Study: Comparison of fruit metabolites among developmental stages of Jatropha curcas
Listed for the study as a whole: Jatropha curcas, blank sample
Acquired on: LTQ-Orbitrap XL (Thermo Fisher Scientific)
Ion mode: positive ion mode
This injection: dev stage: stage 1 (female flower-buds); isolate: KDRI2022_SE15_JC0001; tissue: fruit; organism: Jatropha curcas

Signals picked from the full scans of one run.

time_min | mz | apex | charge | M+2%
25.69 | 285.159 | 7.9e4 | - | -
25.72 | 295.102 | 2.9e5 | 1 | -
25.72 | 471.219 | 2.3e5 | 1 | -
25.72 | 647.269 | 2.2e5 | 1 | -
25.72 | 211.133 | 1.5e5 | 1 | -
25.72 | 137.132 | 1.2e5 | - | -
25.72 | 244.096 | 1.2e5 | 2 | -
25.72 | 487.193 | 1.0e5 | 1 | -
25.72 | 664.296 | 8.1e4 | 1 | -
25.75 | 632.284 | 2.6e5 | 1 | -
25.75 | 539.284 | 1.5e5 | 1 | -
25.75 | 498.190 | 1.4e5 | - | -
25.75 | 765.129 | 8.4e4 | 1 | -
25.78 | 347.185 | 5.3e5 | 1 | -
25.78 | 364.211 | 1.3e5 | - | -
25.78 | 193.122 | 8.0e4 | - | -
25.82 | 577.285 | 1.0e5 | - | -
25.88 | 180.159 | 3.7e5 | 1 | -
25.88 | 185.115 | 2.0e5 | 1 | -
25.88 | 208.190 | 1.0e5 | - | -
25.91 | 689.113 | 4.7e5 | 1 | -
25.91 | 107.070 | 4.4e5 | - | -
25.91 | 433.112 | 4.1e5 | 1 | -
25.91 | 1030.245 | 3.6e5 | 1 | 18
25.91 | 507.113 | 2.5e5 | 1 | -
25.91 | 301.533 | 1.0e5 | 2 | -
25.91 | 526.086 | 9.0e4 | - | -
25.91 | 1115.386 | 8.4e4 | 1 | -
25.91 | 529.095 | 8.3e4 | - | -
25.91 | 578.317 | 8.0e4 | 1 | -
25.91 | 299.076 | 7.9e4 | - | -
25.94 | 524.139 | 8.0e5 | 1 | 3
25.94 | 391.196 | 3.5e5 | 1 | -
25.94 | 426.233 | 3.0e5 | 1 | -
25.94 | 293.547 | 1.2e5 | 2 | -
25.94 | 1063.467 | 9.5e4 | 2 | -
25.97 | 362.253 | 9.0e4 | 1 | -
26.00 | 370.258 | 2.0e5 | 1 | -
26.00 | 486.226 | 1.0e5 | - | -
26.07 | 401.253 | 1.2e5 | 1 | -
26.07 | 779.108 | 8.2e4 | 1 | -
26.10 | 419.263 | 2.9e5 | 1 | -
26.10 | 221.190 | 1.7e5 | - | -
26.10 | 655.165 | 1.4e5 | 1 | -
26.10 | 436.290 | 1.3e5 | 1 | -
26.10 | 239.200 | 1.3e5 | - | -
26.16 | 295.102 | 1.9e5 | 1 | -
26.16 | 300.162 | 1.5e5 | 1 | -
26.16 | 471.219 | 1.2e5 | 1 | -
26.16 | 244.096 | 1.1e5 | 2 | -
26.16 | 163.112 | 9.4e4 | - | -
26.16 | 137.132 | 9.1e4 | - | -
26.20 | 538.285 | 1.7e5 | - | -
26.20 | 342.263 | 1.2e5 | 1 | -
26.20 | 209.153 | 8.7e4 | 1 | -
26.23 | 309.206 | 1.5e5 | 1 | -
26.29 | 640.317 | 1.7e5 | 1 | -
26.29 | 307.102 | 9.0e4 | - | -
26.32 | 227.164 | 1.4e5 | 1 | -
26.32 | 211.133 | 8.4e4 | - | -
26.36 | 569.128 | 2.4e5 | 1 | -
26.36 | 508.311 | 1.2e5 | 1 | -
26.36 | 229.143 | 1.1e5 | - | -
26.36 | 293.211 | 8.0e4 | - | -
26.39 | 464.240 | 2.3e5 | 1 | -
26.42 | 585.287 | 8.8e4 | 1 | -
26.42 | 221.190 | 8.5e4 | - | -
26.45 | 545.295 | 3.0e5 | 1 | -
26.45 | 580.332 | 2.7e5 | 1 | -
26.45 | 293.102 | 1.7e5 | 1 | -
26.45 | 563.305 | 1.6e5 | 1 | -
26.45 | 480.149 | 1.0e5 | 1 | -
26.45 | 1247.271 | 1.0e5 | 1 | 24
26.48 | 236.164 | 2.8e5 | - | -
26.48 | 495.258 | 1.9e5 | 1 | -
26.58 | 371.169 | 1.3e5 | 1 | -
26.64 | 785.512 | 1.0e5 | 1 | -
26.64 | 389.159 | 1.0e5 | 1 | -
26.67 | 301.164 | 2.4e5 | 1 | -
26.67 | 316.157 | 1.1e5 | - | -
26.70 | 252.216 | 7.7e5 | 1 | -
26.70 | 229.141 | 3.4e5 | 1 | -
26.70 | 238.201 | 2.4e5 | 1 | -
26.70 | 245.115 | 1.5e5 | 1 | -
26.70 | 634.299 | 1.2e5 | 1 | -
26.73 | 993.192 | 1.4e5 | - | -
26.73 | 151.096 | 9.6e4 | - | -
26.73 | 854.437 | 8.0e4 | 1 | -
26.76 | 227.164 | 1.8e5 | 1 | -
26.76 | 538.285 | 1.8e5 | - | -
26.82 | 361.164 | 9.0e4 | - | -
26.85 | 334.237 | 3.4e5 | 1 | -
26.85 | 372.274 | 1.3e5 | 1 | -
26.85 | 1011.203 | 1.1e5 | 1 | 19
26.85 | 625.154 | 1.0e5 | 1 | -
26.85 | 289.107 | 9.4e4 | - | -
26.89 | 466.264 | 5.1e5 | 1 | -
26.89 | 431.227 | 2.9e5 | 1 | -
26.89 | 269.174 | 1.6e5 | 1 | -
26.89 | 413.216 | 1.5e5 | 1 | -
26.89 | 471.219 | 1.1e5 | 1 | -
26.89 | 449.237 | 7.9e4 | - | -
26.95 | 341.232 | 8.1e4 | 1 | -
26.98 | 206.081 | 6.9e5 | 1 | -
26.98 | 289.070 | 1.6e5 | 1 | -
26.98 | 367.151 | 1.6e5 | - | -
27.05 | 219.101 | 3.7e5 | 1 | -
27.05 | 132.003 | 9.7e4 | - | -
27.05 | 237.112 | 8.1e4 | - | -
27.08 | 595.144 | 5.7e5 | 1 | 7
27.11 | 550.321 | 1.2e5 | 1 | -
27.14 | 451.289 | 2.1e5 | 1 | -
27.17 | 331.154 | 5.1e5 | 1 | -
27.23 | 209.081 | 1.4e5 | 1 | -
27.33 | 154.562 | 1.7e5 | 2 | -
27.36 | 193.122 | 1.6e5 | 1 | -
27.36 | 281.096 | 1.2e5 | 1 | -
27.36 | 387.164 | 1.2e5 | - | -
27.39 | 481.237 | 6.9e5 | 1 | 3
27.39 | 1123.677 | 4.4e5 | - | -
27.39 | 283.151 | 3.3e5 | 1 | -
27.39 | 299.107 | 2.9e5 | 1 | -
27.39 | 162.548 | 1.8e5 | 2 | -
27.39 | 248.117 | 1.8e5 | 2 | -
27.39 | 324.089 | 1.7e5 | 1 | 7
27.39 | 246.170 | 1.6e5 | 1 | -
27.39 | 511.198 | 1.5e5 | 1 | -
27.39 | 501.243 | 1.4e5 | 1 | -
27.39 | 146.573 | 1.2e5 | - | -
27.39 | 362.185 | 1.2e5 | 2 | -
27.39 | 1125.684 | 1.1e5 | 1 | -
27.39 | 271.190 | 1.0e5 | - | -
27.39 | 501.211 | 1.0e5 | 1 | -
27.39 | 541.264 | 9.6e4 | 1 | -
27.39 | 175.075 | 9.4e4 | 2 | -
27.39 | 299.125 | 9.4e4 | - | -
27.39 | 421.258 | 8.6e4 | 1 | -
27.39 | 273.107 | 8.0e4 | - | -
27.42 | 513.263 | 9.2e4 | 1 | -
27.45 | 417.118 | 3.3e5 | 1 | -
27.48 | 421.149 | 1.3e5 | - | -
27.48 | 179.070 | 1.3e5 | - | -
27.51 | 260.185 | 3.8e5 | 1 | -
27.51 | 278.196 | 3.2e5 | 1 | -
27.51 | 306.227 | 1.6e5 | 1 | -
27.51 | 538.285 | 1.1e5 | 1 | -
27.51 | 599.306 | 1.0e5 | 1 | -
27.51 | 521.259 | 9.6e4 | 1 | -
27.54 | 243.159 | 1.5e5 | 1 | -
27.57 | 501.211 | 8.3e4 | - | -
27.61 | 678.361 | 3.0e5 | 1 | 6
27.67 | 461.238 | 2.3e5 | 1 | -
27.67 | 443.227 | 1.9e5 | 1 | -
27.67 | 376.248 | 9.5e4 | 1 | -
27.73 | 130.008 | 1.2e5 | - | -
27.79 | 451.232 | 1.4e5 | 1 | -
27.83 | 471.346 | 1.9e5 | 1 | -
27.83 | 818.913 | 1.4e5 | - | -
27.83 | 235.186 | 8.1e4 | - | -
27.86 | 493.227 | 1.4e5 | 1 | -
27.86 | 132.003 | 1.1e5 | - | -
27.86 | 510.254 | 9.1e4 | 1 | -
27.92 | 600.294 | 2.4e5 | 1 | -
27.92 | 406.243 | 1.0e5 | - | -
27.98 | 231.159 | 2.6e5 | - | -
27.98 | 551.351 | 9.2e4 | - | -
27.98 | 437.310 | 8.9e4 | - | -
28.02 | 177.034 | 1.9e5 | - | -
28.02 | 645.420 | 1.1e5 | 1 | -
28.02 | 102.034 | 8.5e4 | - | -
28.08 | 533.296 | 1.7e5 | 1 | -
28.14 | 187.133 | 1.6e5 | 1 | -
28.14 | 419.133 | 9.9e4 | 1 | -
28.20 | 213.148 | 1.5e5 | - | -
28.20 | 541.614 | 8.2e4 | - | -
28.36 | 456.280 | 1.2e5 | 1 | -
28.36 | 261.653 | 9.7e4 | 2 | -
28.39 | 522.299 | 1.5e5 | 1 | -
28.43 | 414.230 | 1.1e5 | 1 | -
28.46 | 345.060 | 4.3e5 | 1 | -
28.46 | 676.150 | 1.8e5 | 1 | -
28.52 | 171.149 | 3.4e5 | - | -
28.52 | 448.305 | 9.8e4 | 1 | -
28.55 | 545.331 | 6.3e5 | 1 | 5
28.58 | 289.070 | 6.6e5 | 1 | -
28.58 | 575.378 | 1.2e5 | 1 | -
28.74 | 683.399 | 1.2e5 | 1 | -
28.90 | 325.200 | 9.9e4 | - | -
28.90 | 369.263 | 9.7e4 | 1 | -
28.96 | 939.402 | 9.0e4 | 1 | 21
28.96 | 422.311 | 8.3e4 | 1 | -
28.99 | 550.313 | 8.3e4 | - | -
29.02 | 639.337 | 5.1e5 | 1 | 7
29.02 | 692.384 | 4.0e5 | 1 | 7
29.02 | 697.340 | 9.4e4 | 1 | -
29.05 | 477.284 | 1.2e5 | 1 | -
29.11 | 401.159 | 9.5e4 | - | -
29.14 | 600.294 | 7.6e5 | 1 | 5
29.14 | 329.232 | 2.1e5 | 1 | -
29.14 | 724.410 | 1.1e5 | 1 | -
29.17 | 909.392 | 1.2e5 | 1 | -
29.23 | 229.143 | 1.2e5 | 1 | -
29.23 | 422.310 | 1.1e5 | - | -
29.23 | 593.271 | 8.5e4 | 1 | -
29.26 | 501.305 | 1.4e5 | 1 | -
29.29 | 235.185 | 1.0e5 | - | -
29.33 | 303.049 | 1.2e5 | - | -
29.33 | 599.378 | 1.1e5 | 1 | -
29.36 | 478.264 | 7.7e5 | 1 | 2
29.36 | 307.102 | 4.3e5 | 1 | -
29.36 | 348.128 | 1.2e5 | 1 | -
29.36 | 483.219 | 1.2e5 | 1 | -
29.36 | 163.060 | 9.3e4 | - | -
29.39 | 507.294 | 1.5e5 | 1 | -
29.39 | 228.135 | 1.3e5 | - | -
29.39 | 211.133 | 8.2e4 | - | -
29.42 | 510.282 | 3.0e5 | 1 | -
29.42 | 245.138 | 1.4e5 | - | -
29.42 | 545.943 | 8.9e4 | - | -
29.55 | 181.086 | 1.6e5 | - | -
29.55 | 235.176 | 9.2e4 | - | -
29.55 | 209.153 | 8.7e4 | 1 | -
29.64 | 381.154 | 9.5e4 | - | -
29.70 | 611.342 | 5.6e5 | 1 | 6
29.70 | 306.174 | 3.6e5 | 2 | -
29.77 | 657.456 | 2.7e5 | 1 | -
29.77 | 679.438 | 1.5e5 | 1 | -
29.77 | 681.414 | 7.9e4 | - | -
29.80 | 674.483 | 8.2e4 | - | -
29.83 | 1118.722 | 1.5e5 | 1 | -
29.93 | 331.248 | 1.3e5 | 1 | -
29.96 | 341.138 | 1.9e5 | 1 | -
29.99 | 1124.680 | 2.9e5 | - | -
29.99 | 363.274 | 1.6e5 | 1 | -
29.99 | 385.255 | 1.2e5 | 1 | -
30.02 | 213.148 | 8.3e5 | 1 | -
30.02 | 195.138 | 8.0e5 | 1 | -
30.02 | 657.457 | 7.5e5 | 1 | 7
30.02 | 487.326 | 5.5e5 | 1 | 4
30.02 | 679.438 | 5.1e5 | 1 | 7
30.02 | 367.188 | 2.9e5 | 1 | 8
30.02 | 674.483 | 2.8e5 | 1 | -
30.02 | 681.415 | 2.6e5 | 1 | -
30.02 | 399.195 | 2.6e5 | 1 | -
30.02 | 352.248 | 2.1e5 | 1 | -
30.02 | 204.606 | 2.0e5 | 2 | -
30.02 | 505.352 | 1.7e5 | 1 | -
30.02 | 235.169 | 1.6e5 | 1 | -
30.02 | 573.363 | 1.4e5 | 1 | -
30.02 | 639.446 | 1.4e5 | 1 | -
30.02 | 348.205 | 1.3e5 | 2 | -
30.02 | 374.290 | 1.3e5 | - | -
30.02 | 383.151 | 1.3e5 | 1 | -
30.02 | 621.435 | 1.3e5 | 1 | -
30.02 | 974.527 | 1.2e5 | 2 | -
30.02 | 478.264 | 1.2e5 | 1 | -
30.02 | 603.425 | 1.0e5 | - | -
30.02 | 257.190 | 8.3e4 | 1 | -
30.05 | 211.169 | 4.7e5 | 1 | -
30.05 | 471.346 | 4.1e5 | 1 | -
30.05 | 173.117 | 2.3e5 | - | -
30.05 | 155.107 | 1.9e5 | 1 | -
30.05 | 193.159 | 1.6e5 | - | -
30.05 | 555.352 | 1.1e5 | 1 | -
30.05 | 184.093 | 8.7e4 | 2 | -
30.05 | 453.336 | 8.5e4 | 1 | -
30.05 | 817.582 | 8.4e4 | 1 | -
30.14 | 457.279 | 4.6e5 | 1 | -
30.14 | 493.315 | 1.9e5 | 1 | -
30.14 | 1139.651 | 8.8e4 | - | -
30.17 | 552.329 | 7.1e5 | 1 | 4
30.17 | 579.352 | 1.6e5 | 1 | 7
30.17 | 597.362 | 1.3e5 | 1 | -
30.20 | 209.117 | 4.5e5 | 1 | -
30.20 | 272.185 | 1.9e5 | - | -
30.20 | 244.154 | 1.4e5 | 1 | -
30.20 | 249.109 | 1.4e5 | 1 | -
30.20 | 258.169 | 1.1e5 | 1 | -
30.20 | 265.083 | 8.1e4 | - | -
30.27 | 334.294 | 1.5e5 | 1 | -
30.33 | 562.321 | 8.9e4 | 1 | -
30.33 | 235.185 | 8.9e4 | 1 | -
30.36 | 158.003 | 6.5e5 | - | -
30.36 | 541.280 | 2.5e5 | - | -
30.42 | 567.316 | 9.5e4 | 1 | -
30.47 | 273.062 | 1.5e5 | 1 | -
30.47 | 573.305 | 1.1e5 | 1 | -
30.50 | 273.054 | 1.4e5 | - | -
30.50 | 273.098 | 1.2e5 | 2 | -
30.50 | 273.095 | 1.1e5 | 2 | -
30.53 | 569.102 | 6.1e5 | 1 | 5
30.53 | 368.021 | 2.4e5 | 1 | -
30.53 | 197.041 | 1.5e5 | - | -
30.56 | 273.082 | 7.5e5 | 1 | 99
30.56 | 274.083 | 2.5e5 | - | -
30.56 | 153.017 | 1.6e5 | - | -
30.56 | 205.028 | 9.0e4 | 2 | -
30.58 | 552.329 | 1.6e5 | 1 | -
30.58 | 645.291 | 1.5e5 | 1 | -
30.64 | 473.362 | 9.0e4 | 1 | -
30.67 | 455.351 | 1.6e5 | 1 | -
30.70 | 209.153 | 1.2e5 | - | -
30.70 | 532.303 | 1.1e5 | 1 | -
30.73 | 956.402 | 1.1e5 | 1 | -
30.76 | 486.687 | 1.3e5 | 2 | -
30.76 | 494.673 | 9.0e4 | 2 | -
30.76 | 951.447 | 9.0e4 | 1 | -
30.82 | 551.318 | 1.2e5 | - | -
30.82 | 284.145 | 1.1e5 | - | -
30.92 | 535.326 | 1.2e5 | 1 | -
30.95 | 303.086 | 5.8e5 | 1 | -
30.95 | 363.206 | 9.1e4 | 1 | -
30.99 | 171.149 | 3.1e5 | - | -
30.99 | 235.185 | 9.9e4 | - | -
30.99 | 235.175 | 8.8e4 | - | -
31.02 | 552.329 | 1.3e5 | 1 | -
31.11 | 610.283 | 5.7e5 | - | -
31.11 | 812.418 | 8.0e4 | - | -
31.14 | 413.253 | 1.6e5 | 1 | -
31.14 | 173.117 | 9.6e4 | - | -
31.18 | 1119.725 | 1.1e5 | 1 | -
31.24 | 262.148 | 8.2e4 | - | -
31.30 | 455.351 | 7.5e5 | 1 | 5
31.30 | 295.226 | 7.1e5 | 1 | 2
31.30 | 473.362 | 6.2e5 | 1 | 4
31.30 | 583.310 | 1.1e5 | 1 | 16
31.30 | 821.613 | 1.0e5 | 1 | -
31.30 | 437.341 | 9.2e4 | 1 | -
31.30 | 277.216 | 7.9e4 | - | -
31.34 | 213.148 | 5.9e5 | 1 | -
31.34 | 195.138 | 4.8e5 | 1 | -
31.34 | 353.229 | 2.7e5 | 1 | -
31.34 | 313.237 | 2.4e5 | 1 | -
31.34 | 205.614 | 1.3e5 | 2 | -
31.34 | 661.488 | 1.3e5 | 1 | -
31.34 | 401.211 | 9.5e4 | 1 | -
31.34 | 683.469 | 8.0e4 | 1 | -
31.40 | 349.198 | 9.5e4 | 1 | -
31.40 | 309.206 | 8.2e4 | 1 | -
31.40 | 344.243 | 7.9e4 | 1 | -
31.43 | 483.310 | 2.3e5 | 1 | -
31.46 | 680.400 | 2.5e5 | 1 | 8
31.46 | 501.320 | 1.8e5 | 1 | -
31.49 | 173.117 | 1.8e5 | 1 | -
31.49 | 155.107 | 1.4e5 | - | -
31.53 | 158.003 | 4.7e5 | - | -
31.53 | 711.337 | 1.6e5 | 1 | 9
31.68 | 309.167 | 3.1e5 | 1 | -
31.68 | 385.258 | 1.4e5 | 1 | -
31.68 | 211.133 | 9.8e4 | - | -
31.68 | 325.141 | 9.3e4 | 1 | -
31.68 | 304.211 | 8.9e4 | - | -
31.71 | 467.300 | 1.4e5 | 1 | -
31.75 | 244.190 | 4.1e5 | 1 | -
31.75 | 303.086 | 9.3e4 | - | -
31.75 | 293.211 | 8.8e4 | 1 | -
31.75 | 226.180 | 8.5e4 | - | -
31.78 | 325.201 | 1.1e5 | 1 | -
31.81 | 271.060 | 3.2e5 | 1 | -
31.84 | 303.216 | 1.3e5 | - | -
31.90 | 327.216 | 2.5e5 | 1 | -
31.90 | 309.206 | 2.0e5 | 1 | -
31.94 | 521.274 | 1.1e5 | 1 | -
31.97 | 534.318 | 1.2e5 | 1 | -
32.03 | 158.003 | 3.8e5 | - | -
32.06 | 343.153 | 1.0e5 | 1 | -
32.06 | 311.221 | 9.5e4 | 1 | -
32.06 | 307.102 | 8.7e4 | - | -
32.09 | 399.273 | 5.6e5 | 1 | -
32.12 | 211.133 | 1.1e5 | 1 | -
32.12 | 229.143 | 8.8e4 | 1 | -
32.16 | 269.174 | 2.0e5 | 1 | -
32.16 | 511.326 | 1.0e5 | 1 | -
32.19 | 478.292 | 1.6e5 | 1 | -
32.19 | 235.185 | 9.6e4 | - | -
32.25 | 479.263 | 6.7e5 | 1 | 3
32.35 | 287.055 | 2.6e5 | 1 | -
32.38 | 476.276 | 3.4e5 | 1 | -
32.50 | 551.351 | 1.0e5 | - | -
32.57 | 281.174 | 2.8e5 | 1 | -
32.66 | 197.153 | 1.3e5 | 1 | -
32.66 | 179.143 | 1.1e5 | 1 | -
32.72 | 291.195 | 7.0e5 | 1 | -
32.72 | 349.198 | 6.7e5 | 1 | -
32.72 | 344.243 | 6.0e5 | 1 | -
32.72 | 365.172 | 1.5e5 | 1 | -
32.72 | 253.216 | 1.1e5 | 1 | -
32.72 | 623.342 | 8.3e4 | 1 | -
32.75 | 271.226 | 4.8e5 | 1 | -
32.75 | 550.313 | 1.0e5 | - | -
32.75 | 675.407 | 8.1e4 | 1 | -
32.78 | 423.273 | 1.7e5 | 1 | -
32.78 | 463.266 | 1.4e5 | 1 | -
32.88 | 191.164 | 1.8e5 | 1 | -
32.88 | 104.107 | 1.1e5 | - | -
32.91 | 214.180 | 7.9e4 | 1 | -
32.97 | 509.310 | 9.1e4 | 1 | -
33.00 | 455.351 | 5.6e5 | 1 | 4
33.00 | 369.226 | 2.7e5 | 1 | -
33.00 | 473.362 | 2.3e5 | 1 | -
